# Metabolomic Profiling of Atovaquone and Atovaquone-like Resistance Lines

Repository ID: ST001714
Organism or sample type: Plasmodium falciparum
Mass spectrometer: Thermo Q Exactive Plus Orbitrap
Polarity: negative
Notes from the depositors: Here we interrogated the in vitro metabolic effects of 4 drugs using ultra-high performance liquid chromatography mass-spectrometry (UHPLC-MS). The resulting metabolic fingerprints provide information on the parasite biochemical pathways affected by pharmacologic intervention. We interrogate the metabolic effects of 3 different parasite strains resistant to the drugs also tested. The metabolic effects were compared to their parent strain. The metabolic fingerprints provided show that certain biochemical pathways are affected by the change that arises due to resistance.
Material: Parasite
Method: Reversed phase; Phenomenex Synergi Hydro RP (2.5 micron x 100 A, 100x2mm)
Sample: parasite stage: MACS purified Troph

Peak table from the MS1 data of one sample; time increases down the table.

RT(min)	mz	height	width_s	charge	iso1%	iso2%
7.83	206.870	2.2e5	26	-	-	-
7.83	418.230	1.9e5	23	1	23	-
7.83	241.041	1.7e5	7	-	-	-
7.83	242.078	1.4e5	4	-	-	-
7.83	257.095	1.0e5	20	-	-	-
7.84	149.045	1.2e5	6	-	-	-
7.85	420.227	2.7e5	21	1	21	-
7.85	89.033	2.1e5	6	-	-	-
7.85	326.076	1.1e5	7	-	-	-
7.86	290.099	1.7e5	8	-	-	-
7.87	254.878	2.0e5	5	-	-	-
7.87	116.035	1.5e5	6	-	-	-
7.87	371.051	1.2e5	4	-	-	-
7.88	94.925	6.5e5	29	-	-	-
7.88	429.057	3.3e5	5	1	12	-
7.88	274.104	2.4e5	5	1	11	-
7.88	190.905	1.3e5	8	-	-	-
7.88	96.922	1.3e5	24	-	-	-
7.88	94.981	1.3e5	5	-	-	-
7.88	252.877	1.2e5	5	-	-	-
7.88	310.081	1.1e5	5	-	-	-
7.89	252.881	6.8e5	5	-	-	-
7.89	256.996	5.9e5	5	1	6	31
7.89	246.882	4.3e5	5	-	-	-
7.89	249.881	4.2e5	5	-	-	-
7.89	250.880	4.1e5	5	-	-	-
7.89	318.996	3.2e5	5	-	-	-
7.89	132.900	3.0e5	11	-	-	-
7.89	248.880	2.8e5	5	-	-	-
7.89	298.963	2.5e5	6	1	14	-
7.89	326.989	2.4e5	12	-	-	-
7.89	251.881	2.2e5	5	-	-	-
7.89	254.883	2.1e5	6	-	-	-
7.89	162.842	1.5e5	9	-	-	-
7.89	89.015	1.4e5	10	-	-	-
7.89	212.887	1.3e5	11	-	-	-
7.89	251.878	1.3e5	5	-	-	-
7.89	323.021	1.2e5	4	-	-	-
7.89	192.902	1.1e5	7	-	-	-
7.89	214.884	1.0e5	8	-	-	-
7.89	274.887	9.6e4	7	-	-	-
7.89	252.905	9.4e4	10	-	-	-
7.90	136.026	2.9e5	7	-	-	-
7.90	286.970	1.3e5	13	-	-	-
7.90	168.914	1.2e5	12	-	-	-
7.91	227.030	1.8e5	5	-	-	-
7.91	247.013	1.8e5	29	-	-	-
7.91	179.056	1.6e5	10	-	-	-
7.93	187.042	2.0e5	15	-	-	-
7.93	180.007	1.8e5	5	-	-	-
7.93	128.048	1.5e5	4	-	-	-
7.94	129.032	2.5e5	7	-	-	-
7.94	114.024	2.0e5	10	-	-	-
7.94	181.030	1.3e5	11	-	-	-
7.95	135.027	6.9e5	10	-	-	-
7.95	189.058	2.6e5	8	-	-	-
7.95	134.031	1.7e5	10	-	-	-
7.95	179.034	1.2e5	9	-	-	-
7.96	257.078	7.0e5	5	1	9	-
7.96	119.035	5.9e5	50	-	-	-
7.96	218.067	2.4e5	5	-	-	-
7.97	210.038	7.4e5	6	1	6	-
7.97	300.049	2.3e5	9	-	-	-
7.97	156.991	1.7e5	5	-	-	-
7.97	153.869	1.6e5	26	-	-	-
7.97	247.994	1.5e5	5	-	-	-
7.97	286.024	1.1e5	5	-	-	-
7.97	227.961	9.5e4	5	-	-	-
7.97	192.958	4.2e5	29	-	-	-
7.97	218.090	2.8e5	28	-	-	-
7.97	240.049	1.7e5	6	-	-	-
7.97	194.956	1.3e5	29	-	-	-
7.97	155.866	1.2e5	25	-	-	-
7.98	287.052	4.5e5	6	1	10	-
7.98	216.093	4.4e5	25	-	-	-
7.99	127.017	1.3e5	25	-	-	-
8.00	240.028	1.8e5	5	-	-	-
8.00	133.031	1.3e5	14	-	-	-
8.01	85.008	2.2e5	25	-	-	-
8.02	370.010	4.0e5	8	1	15	30
8.02	432.010	3.1e5	8	-	-	-
8.02	284.155	3.0e5	29	-	-	-
8.02	286.152	2.0e5	25	1	17	-
8.02	210.090	1.3e5	27	-	-	-
8.02	272.155	1.2e5	26	-	-	-
8.02	131.010	1.2e5	25	-	-	-
8.02	139.017	1.2e5	24	-	-	-
8.02	391.992	1.0e5	8	-	-	-
8.02	208.075	1.0e5	27	-	-	-
8.02	248.142	1.0e5	28	-	-	-
8.02	196.895	9.4e4	22	-	-	-
8.04	246.978	4.4e5	7	-	-	-
8.04	148.980	2.5e5	26	-	-	-
8.04	146.962	2.4e5	7	-	-	-
8.04	168.944	2.1e5	7	-	-	-
8.04	133.014	1.6e5	49	-	-	-
8.04	208.962	1.5e5	7	-	-	-
8.04	229.156	1.0e5	16	-	-	-
8.05	187.001	3.2e5	21	-	-	-
8.05	192.988	2.1e5	7	-	-	-
